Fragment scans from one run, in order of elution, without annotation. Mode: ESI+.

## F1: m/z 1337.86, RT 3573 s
```
646.9623|11.2
730.2951|15.3
792.5682|12.0
955.1018|15.4
957.7370|7.9
969.6818|54.3
971.8749|37.0
972.7898|23.3
981.7412|10.6
1116.9752|17.6
1133.8917|21.0
1134.9585|32.3
1161.2083|20.7
1175.9423|9.8
1305.3656|10.7
1319.0967|10.0
1319.8960|33.0
1337.8612|100.0
```

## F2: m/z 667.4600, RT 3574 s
```
94.1291|2.3
187.8799|2.1
202.7950|2.1
385.1496|2.4
440.2104|4.6
441.2083|14.8
442.2115|24.9
443.2131|11.6
496.2688|9.5
497.2699|44.2
498.2731|100.0
499.2759|85.4
553.3320|7.8
554.3356|31.2
555.3392|44.2
610.4020|3.1
611.3992|7.2
615.9039|2.1
```

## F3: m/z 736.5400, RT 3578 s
```
124.9992|3.8
184.0728|100.0
185.0766|24.7
186.0773|8.5
227.2000|5.5
228.2033|3.7
266.2834|39.7
283.2623|3.8
292.2983|5.6
294.3147|13.0
295.3170|4.0
495.2654|4.9
551.3269|7.9
607.3911|3.9
```

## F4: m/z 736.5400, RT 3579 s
```
184.0411|86.4
185.0451|19.5
186.0964|5.1
227.1867|22.4
266.2566|50.3
268.3057|3.7
283.0787|10.2
284.2032|9.3
311.2739|8.0
551.5995|13.6
595.6849|14.7
607.3729|3.9
641.2554|5.2
663.5298|100.0
676.6695|3.1
701.6794|6.7
718.7001|11.4
719.7649|10.6
```

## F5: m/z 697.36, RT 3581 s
```
305.3150|18.3
323.3011|100.0
323.9466|3.0
340.0135|25.1
677.8731|2.2
678.9495|6.3
680.2847|85.8
```

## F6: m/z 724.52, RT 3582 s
```
311.2871|43.5
361.2448|28.1
364.2215|100.0
583.5396|2.9
605.6551|2.7
663.5992|10.2
664.5361|9.0
665.5067|22.6
666.6439|3.1
667.8171|4.5
668.5874|7.6
681.7059|3.9
705.5786|2.9
706.6147|20.7
707.5451|2.9
```

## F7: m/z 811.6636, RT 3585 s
```
184.0789|100.0
670.6802|10.5
751.6353|3.8
752.6287|5.4
793.7061|20.0
```

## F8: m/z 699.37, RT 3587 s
```
305.2651|15.3
323.3460|80.9
324.3214|29.3
325.3158|37.7
339.9921|12.5
341.0229|6.0
342.0869|22.0
680.6346|5.6
681.6121|34.7
682.3604|100.0
```

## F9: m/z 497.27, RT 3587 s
```
327.0764|6.0
328.0799|13.8
329.0827|7.9
383.1391|14.1
384.1427|51.6
385.1453|44.5
439.2014|10.7
440.2048|85.4
441.2078|100.0
497.2700|90.8
```

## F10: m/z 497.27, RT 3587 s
```
384.2005|4.8
440.3297|100.0
441.1598|42.7
```

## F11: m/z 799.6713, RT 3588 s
```
184.0668|100.0
185.0378|11.3
659.6679|2.8
757.6263|10.6
781.8354|5.7
782.8058|12.1
```

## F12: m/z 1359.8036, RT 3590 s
```
126.1404|22.7
152.8974|18.9
162.0216|23.2
212.7919|25.0
228.7737|22.7
312.8365|22.9
354.3859|25.9
519.1614|23.0
537.6948|28.5
644.3513|26.3
646.0278|24.5
719.0295|24.1
994.7111|100.0
1063.0616|20.8
1156.7690|34.9
```

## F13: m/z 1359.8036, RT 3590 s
```
892.5320|4.7
994.8192|100.0
995.9073|44.3
1156.8425|71.6
1157.8909|43.1
1324.9628|7.5
```

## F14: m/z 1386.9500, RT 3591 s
```
481.7198|26.7
724.8574|22.2
725.7860|54.1
802.4506|62.6
803.7363|32.2
1007.7776|40.2
1021.9468|78.8
1022.8468|82.4
1182.9193|21.2
1183.9890|100.0
1299.7136|34.4
1334.1415|39.4
1369.0078|47.1
```

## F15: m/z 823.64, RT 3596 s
```
184.0948|60.5
185.0765|8.2
454.5413|35.2
681.7626|8.2
682.6856|100.0
763.6921|3.9
764.6702|6.8
805.8539|2.7
806.5297|8.4
```

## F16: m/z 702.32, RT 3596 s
```
122.1633|7.0
133.0315|5.7
135.1163|6.5
154.9352|5.6
264.1702|5.5
302.7887|5.9
313.2718|15.1
339.2891|38.1
367.1865|5.7
374.4369|6.2
391.4044|5.6
431.3920|5.4
465.4684|5.4
616.8574|7.2
647.0963|6.4
702.3191|100.0
```

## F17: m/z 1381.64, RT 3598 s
```
566.7108|7.5
567.7448|10.6
796.9636|12.0
797.8450|5.9
798.8143|83.4
812.7891|10.1
813.6638|9.2
814.6799|100.0
815.7128|27.3
816.7988|12.1
840.8118|9.4
1014.9143|12.6
1015.8174|12.2
1107.8427|6.0
1177.9022|32.9
1178.8765|15.0
1303.1008|8.3
1351.3613|7.7
```

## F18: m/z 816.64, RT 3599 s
```
184.0492|100.0
185.0449|27.3
186.0398|8.2
385.3557|2.1
432.3137|9.2
631.1082|2.4
631.7213|31.6
773.6141|2.2
798.8236|3.8
```

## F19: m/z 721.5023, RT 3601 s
```
184.0709|100.0
185.1545|15.1
265.2454|4.5
311.0301|4.0
350.2572|4.9
396.2838|5.1
477.1959|2.2
578.8329|2.5
580.5977|14.5
663.5463|2.8
665.5882|5.7
686.8101|4.2
703.9155|4.2
704.7702|22.2
705.4117|5.0
```

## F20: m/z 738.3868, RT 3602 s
```
267.3166|36.0
311.3747|36.1
361.3767|16.8
378.3633|63.8
482.4777|25.1
533.5809|11.1
588.3931|8.2
643.5454|8.3
649.5309|8.5
663.6013|13.4
664.5801|14.8
665.6079|23.5
682.6875|13.1
694.7326|11.7
695.5781|83.1
703.7308|14.5
720.6440|100.0
721.6692|25.5
```

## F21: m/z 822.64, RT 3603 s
```
184.0615|55.0
681.6748|100.0
762.7742|4.5
763.6934|11.8
```

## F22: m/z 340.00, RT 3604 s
```
91.0078|0.8
104.0159|2.1
105.0239|0.7
121.0187|2.0
124.0222|0.9
130.9910|14.0
168.9886|0.6
196.9826|4.9
216.9888|1.3
218.9845|2.9
230.0200|1.0
263.0110|1.5
276.0418|22.3
340.0036|100.0
```

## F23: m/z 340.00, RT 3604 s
```
104.1194|12.6
121.1241|2.5
123.1389|3.8
124.1276|4.7
131.0509|3.6
135.1494|2.9
186.0787|3.8
197.0180|5.8
219.0115|21.6
247.2733|11.7
263.1714|17.3
265.2548|13.3
266.3104|7.1
276.0277|100.0
304.3732|2.6
322.3723|19.3
323.3067|3.0
325.1506|2.5
```

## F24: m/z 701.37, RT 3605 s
```
306.3129|5.8
307.3418|4.6
323.3040|14.6
324.3407|24.9
325.3114|30.9
327.3560|2.6
340.0965|2.7
342.1636|11.7
343.0032|8.4
344.0138|5.9
419.2701|2.1
641.6071|9.7
643.7650|3.7
645.4908|6.7
681.6262|2.2
682.9166|13.6
684.1624|100.0
684.8289|4.9
```

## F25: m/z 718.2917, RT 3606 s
```
184.0495|53.0
364.3618|4.3
365.4043|4.9
378.3049|11.1
379.3214|12.1
380.3543|5.7
392.3715|3.3
393.3926|5.1
405.3951|2.6
478.4360|2.6
577.6068|100.0
661.7953|3.1
662.5720|2.6
699.7401|12.4
700.7597|21.3
701.6249|3.1
```

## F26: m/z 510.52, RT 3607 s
```
269.3135|2.0
326.3228|4.8
356.4013|2.3
368.4011|2.6
454.4466|5.0
475.4721|10.4
492.7714|37.2
493.5617|100.0
```

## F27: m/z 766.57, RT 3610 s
```
184.1494|4.5
361.2780|23.9
378.2729|15.7
389.3462|5.4
392.3474|4.3
406.3324|100.0
581.6559|3.3
586.6439|2.1
625.4924|9.3
748.6454|18.8
```

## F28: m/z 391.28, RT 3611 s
```
105.0369|5.1
109.0627|7.9
113.1025|32.7
121.0815|6.9
135.0833|7.5
149.0416|100.0
167.0247|23.7
173.1485|6.7
187.1420|5.5
205.1959|7.0
261.0441|16.1
279.1140|92.0
292.3004|10.6
293.2882|6.1
294.3531|9.3
299.2533|18.3
317.3344|14.4
373.3246|15.8
```

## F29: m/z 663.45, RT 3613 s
```
439.2013|13.9
495.2637|100.0
551.3267|73.0
607.3890|20.6
```

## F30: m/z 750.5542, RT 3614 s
```
184.1224|60.8
185.0544|19.9
361.2781|14.7
364.2700|73.1
387.3494|38.4
390.3473|100.0
393.2496|16.2
510.4470|9.0
515.1376|10.2
565.7170|23.1
609.0837|12.2
609.7852|22.6
663.5689|56.1
664.4037|18.9
707.8752|9.6
723.6595|13.8
732.6425|47.8
733.9158|12.5
```

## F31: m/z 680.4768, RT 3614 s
```
295.3291|3.0
311.3350|70.6
323.2582|5.5
339.4017|3.0
340.2404|5.9
427.4463|3.7
535.6588|3.3
548.5607|3.4
579.6030|3.0
608.4961|3.6
617.5000|5.3
622.1758|4.2
623.3458|2.9
632.6346|2.7
644.8685|5.0
645.7699|8.4
662.7820|27.2
663.5586|100.0
```

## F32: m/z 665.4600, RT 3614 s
```
101.0740|2.0
439.2002|2.6
440.2029|10.2
441.2063|8.8
495.2633|11.7
496.2674|77.9
497.2704|100.0
551.3297|4.1
552.3298|36.2
553.3331|93.6
587.6374|2.1
608.3915|5.3
609.3940|30.7
```

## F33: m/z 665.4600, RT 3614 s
```
552.3451|5.6
553.3625|13.2
608.7092|33.2
609.4619|100.0
```

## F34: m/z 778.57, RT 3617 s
```
184.0775|3.2
294.3414|2.4
387.2934|31.6
392.2941|100.0
392.9734|2.8
420.3423|2.3
637.5839|4.3
734.5549|2.2
760.6307|17.0
```

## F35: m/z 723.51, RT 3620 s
```
184.1064|28.7
185.1667|11.2
340.1376|6.8
349.3860|6.8
371.0261|24.7
372.1057|18.5
373.0449|32.6
576.6192|4.4
599.6395|7.1
608.4108|10.0
611.3231|5.3
663.5422|6.2
664.5384|61.0
667.4875|100.0
678.6635|5.0
704.8741|20.1
705.6782|33.4
706.5234|43.7
```

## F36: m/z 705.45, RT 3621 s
```
101.8517|3.2
141.8485|3.6
184.0728|100.0
185.0768|13.5
227.7362|3.3
314.2804|5.2
396.1524|3.7
562.1678|4.8
657.4893|4.3
660.4120|3.8
```

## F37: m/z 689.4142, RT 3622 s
```
97.1005|2.6
101.9140|2.1
109.1008|2.6
184.0721|2.8
276.8547|2.1
304.9878|2.1
402.3500|2.0
438.4526|2.1
504.5302|2.1
521.3165|48.7
577.3788|100.0
633.4404|98.7
```

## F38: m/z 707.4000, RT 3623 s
```
184.0656|27.7
185.1111|2.8
322.0151|87.6
333.3644|23.9
350.0603|2.0
351.3550|78.6
651.5012|7.4
689.4357|25.1
690.4094|100.0
```

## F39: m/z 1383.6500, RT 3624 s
```
663.6243|20.7
746.5549|23.5
798.8181|61.5
799.7437|100.0
800.8297|22.6
802.7742|18.7
814.8389|41.6
815.8262|53.5
965.8379|16.3
1017.9586|49.4
1180.0483|99.1
1181.0079|52.6
1196.2943|15.4
1322.1545|18.9
1324.1913|20.5
1352.0629|14.8
1364.8350|20.2
1366.1168|40.0
```

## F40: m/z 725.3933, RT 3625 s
```
362.3472|5.7
363.3818|29.0
364.3190|100.0
365.3372|17.1
366.3245|6.2
585.5032|9.9
627.6313|7.1
628.6857|8.9
665.9257|5.2
666.8223|5.5
668.8752|8.8
669.6224|34.9
670.6057|22.4
681.6386|4.5
683.6636|7.3
707.7269|29.6
708.6785|57.1
709.6206|10.6
```

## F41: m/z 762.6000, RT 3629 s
```
184.0605|100.0
185.0399|4.6
292.3042|3.6
577.5607|18.4
621.6248|8.2
638.6860|2.1
```

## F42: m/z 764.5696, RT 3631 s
```
102.1271|100.0
124.9993|2.8
184.0726|98.2
185.0762|23.1
186.0769|9.1
262.2513|2.4
292.2997|4.7
293.3024|3.4
579.5327|3.6
```

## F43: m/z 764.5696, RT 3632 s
```
184.0310|25.4
185.1278|9.3
186.1516|3.3
378.3473|2.5
506.4367|2.4
577.5931|4.8
578.6019|2.5
579.5487|100.0
584.7283|3.4
623.6284|4.9
663.4627|3.6
721.6381|6.2
746.7103|6.1
```

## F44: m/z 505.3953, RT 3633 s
```
123.0944|8.0
137.1400|10.1
165.1210|6.1
193.1961|5.5
295.3513|6.3
309.3368|8.4
323.3423|7.2
365.3914|8.6
379.4335|7.5
393.4315|7.6
421.4380|7.0
435.4623|6.0
446.4825|4.7
459.6851|5.7
469.5311|7.9
486.6917|12.8
487.5449|100.0
488.5245|10.2
```

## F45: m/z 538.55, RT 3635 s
```
95.0850|3.5
109.1008|3.0
123.1165|2.0
183.1738|2.6
211.2052|2.2
239.2362|100.0
267.2673|98.7
272.2939|3.4
282.2786|2.1
295.2986|2.5
300.3252|4.0
323.3297|6.8
520.5411|2.7
538.5506|15.5
```

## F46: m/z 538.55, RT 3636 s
```
239.2883|84.5
267.3135|100.0
272.3194|12.4
282.3260|4.7
295.3612|3.0
300.3656|17.3
323.3610|8.0
520.6271|11.2
521.4449|3.8
```

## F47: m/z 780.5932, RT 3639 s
```
364.3024|4.9
389.4779|46.6
390.3945|53.5
392.2839|100.0
392.9489|3.0
417.3356|2.8
418.2904|2.1
512.2910|2.3
639.5741|15.1
762.5970|24.8
```

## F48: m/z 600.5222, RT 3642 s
```
355.3181|3.6
383.3210|100.0
384.1121|2.1
411.3687|15.4
439.4046|85.2
582.6325|4.4
583.5416|2.9
```

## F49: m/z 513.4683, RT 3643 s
```
145.1670|4.2
173.0922|24.4
174.2036|2.4
187.1992|2.5
201.1169|100.0
202.1068|5.9
217.1971|2.4
219.1019|7.0
243.1737|9.5
457.3856|4.0
478.4777|2.9
495.4835|11.4
496.5127|10.7
```

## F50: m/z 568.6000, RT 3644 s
```
267.3281|4.9
268.3299|5.3
301.3373|9.3
505.6924|6.2
549.6904|12.4
550.6478|100.0
551.5932|27.2
```

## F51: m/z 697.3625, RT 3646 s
```
323.3227|100.0
340.0703|30.8
678.0844|3.2
679.1621|9.6
680.2756|90.8
```

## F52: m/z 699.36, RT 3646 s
```
305.3697|11.8
307.2749|8.7
323.3457|60.7
324.3321|26.4
325.3604|27.1
339.9726|7.0
341.0450|13.2
342.0414|17.4
419.4214|5.3
440.3938|4.4
454.5252|3.6
475.4910|9.0
524.4412|4.2
568.6915|6.9
641.7617|3.8
681.0195|9.8
681.7583|35.1
682.4341|100.0
```

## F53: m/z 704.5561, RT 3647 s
```
313.3127|17.9
364.3267|3.6
392.2922|100.0
392.9355|2.5
686.6377|15.4
```

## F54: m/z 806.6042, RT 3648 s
```
91.0537|6.0
93.0693|8.2
95.0849|12.0
105.0694|6.3
107.0851|6.4
109.1008|6.7
119.0851|6.5
121.1007|10.7
133.1008|6.6
135.1164|7.6
184.0728|20.6
292.2993|6.3
320.3302|12.2
389.3039|100.0
390.2757|11.6
391.3195|8.6
417.3349|57.8
418.3065|19.9
```

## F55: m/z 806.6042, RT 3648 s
```
184.0921|2.1
389.3204|31.8
390.2811|50.1
391.2875|2.7
416.3337|7.8
417.4958|27.0
418.3356|100.0
420.3074|2.2
421.3256|2.0
444.3322|3.4
468.3511|2.4
665.6376|18.2
762.6351|2.7
788.6460|24.1
```

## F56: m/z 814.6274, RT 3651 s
```
184.0461|100.0
185.0582|14.7
629.6703|4.4
630.6481|45.9
797.8204|5.4
```

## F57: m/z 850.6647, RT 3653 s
```
184.0502|100.0
371.0006|3.2
665.6270|2.3
667.7046|3.3
708.7494|2.4
709.6897|15.9
791.6385|21.7
832.7937|4.2
833.7479|2.3
```

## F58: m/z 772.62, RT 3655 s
```
184.0947|41.7
504.3827|2.1
631.6498|100.0
712.6428|14.4
713.6465|7.9
```

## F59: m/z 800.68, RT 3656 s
```
184.0408|100.0
185.0551|13.1
657.6695|2.9
658.7549|6.4
659.7177|50.5
782.7911|9.8
```

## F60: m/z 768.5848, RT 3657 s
```
184.0544|11.3
266.2951|3.2
280.3240|3.1
364.2918|64.3
377.4442|3.6
378.2828|100.0
379.3518|7.1
390.2760|20.7
391.3560|37.5
392.2885|6.6
404.2947|4.5
405.3541|27.4
406.3785|9.7
456.3207|3.3
627.5712|66.6
709.5977|9.0
725.5961|4.7
750.6719|38.1
```

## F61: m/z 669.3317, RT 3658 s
```
277.2116|8.1
283.2645|45.1
284.2888|12.2
295.2659|74.3
309.3564|5.9
311.2799|45.0
312.3159|11.6
339.8615|25.5
341.3714|7.5
429.1305|9.0
538.6467|13.1
585.4961|7.5
611.4866|6.6
612.5220|21.0
613.4899|71.8
650.8206|48.0
651.6760|93.2
652.3789|100.0
```

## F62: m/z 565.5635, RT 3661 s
```
267.3010|3.2
281.3236|89.8
282.2619|17.6
299.3222|28.6
309.3618|100.0
310.3407|17.6
327.3525|32.4
509.2583|4.8
546.6921|2.2
547.5972|23.9
548.5754|9.8
```

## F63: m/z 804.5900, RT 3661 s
```
120.9655|4.3
164.0077|10.5
184.0727|100.0
185.0762|20.8
186.0769|6.9
385.2724|10.5
420.3224|2.9
641.5829|3.4
662.5535|2.1
663.5597|6.4
760.5295|4.8
761.5364|18.2
```

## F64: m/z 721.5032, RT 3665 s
```
184.1711|100.0
185.1466|16.6
371.1420|10.0
563.5767|4.0
580.0923|4.3
580.7618|5.4
583.7608|5.0
606.7698|6.7
624.7266|4.6
629.9567|6.7
661.7549|4.5
663.7550|5.4
667.4426|5.9
676.5308|8.3
677.4985|5.0
702.3665|4.5
703.8344|14.2
704.8228|17.7
```

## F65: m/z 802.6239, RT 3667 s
```
184.0515|100.0
185.0635|6.1
414.2761|5.2
509.3350|3.1
617.6263|3.0
661.6325|11.9
679.6136|7.4
759.5754|78.6
783.8969|2.7
784.8411|2.8
```

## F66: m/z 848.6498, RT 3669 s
```
184.0612|100.0
526.3845|5.3
663.8064|4.4
707.7220|23.0
788.6662|5.8
789.7001|11.5
```

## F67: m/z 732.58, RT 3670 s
```
184.0729|100.0
313.2727|4.0
314.2760|5.8
315.2791|2.8
339.2884|19.2
340.2917|30.0
341.2947|18.4
364.2601|4.0
365.2639|5.5
366.2658|3.1
367.3199|20.8
368.3230|37.8
369.3260|25.2
392.2917|3.2
393.2953|4.8
394.2965|3.3
591.5701|7.9
```

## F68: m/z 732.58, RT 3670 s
```
184.0635|20.2
339.3259|8.6
340.3066|15.9
341.3276|8.7
364.3019|45.1
365.2981|68.1
366.3021|32.6
367.3329|10.5
368.3308|20.0
369.3489|14.8
392.3510|41.2
393.3443|65.7
394.3250|40.4
418.3157|6.9
419.3617|13.0
420.3778|9.0
591.6415|100.0
714.6867|49.7
```

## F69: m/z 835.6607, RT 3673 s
```
146.9813|29.4
184.0728|17.8
612.6056|8.4
613.6088|2.5
652.5980|100.0
653.6015|30.9
776.5907|7.2
777.5938|2.2
```

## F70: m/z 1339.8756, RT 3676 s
```
632.7070|21.0
650.6106|9.4
774.1797|19.0
774.9022|42.4
800.7913|8.9
801.7095|6.9
835.8945|7.0
853.8654|10.0
956.8745|21.9
971.5843|10.2
1118.8286|49.7
1136.6215|35.8
1177.8910|20.1
1294.1362|10.2
1304.5616|9.0
1307.3347|12.2
1321.8540|100.0
1322.9817|12.9
```

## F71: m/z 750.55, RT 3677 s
```
184.0511|100.0
185.0725|25.9
186.0640|12.4
364.4273|2.3
390.2924|4.9
626.6319|11.6
663.7150|2.3
732.6965|3.0
```

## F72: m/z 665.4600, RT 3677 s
```
309.2778|7.9
310.2806|3.2
311.2934|8.9
312.2973|3.8
496.2678|3.0
497.2686|3.1
551.3240|2.0
552.3303|24.1
553.3333|57.6
608.3925|18.5
609.3956|100.0
665.4583|54.9
```

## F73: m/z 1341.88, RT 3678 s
```
748.6935|41.8
749.5587|28.2
774.7878|100.0
775.7947|32.2
776.6124|19.2
782.7814|17.6
788.7435|21.0
893.5432|18.3
947.2484|22.7
958.0607|21.2
976.9747|27.5
1120.8253|29.0
1135.2258|16.2
1138.8741|21.0
1289.3965|27.5
1296.6239|23.1
1323.8767|47.1
1324.7236|30.8
```

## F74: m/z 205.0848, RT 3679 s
```
177.1270|100.0
```

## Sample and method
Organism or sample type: Homo sapiens
Mass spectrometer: LTQ Orbitrap Velos
Method: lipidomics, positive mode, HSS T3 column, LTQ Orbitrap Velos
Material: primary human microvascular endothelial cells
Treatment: mock infection
Time: 24 h
Extract: MPLEx chloroform phase (lipids)
Study: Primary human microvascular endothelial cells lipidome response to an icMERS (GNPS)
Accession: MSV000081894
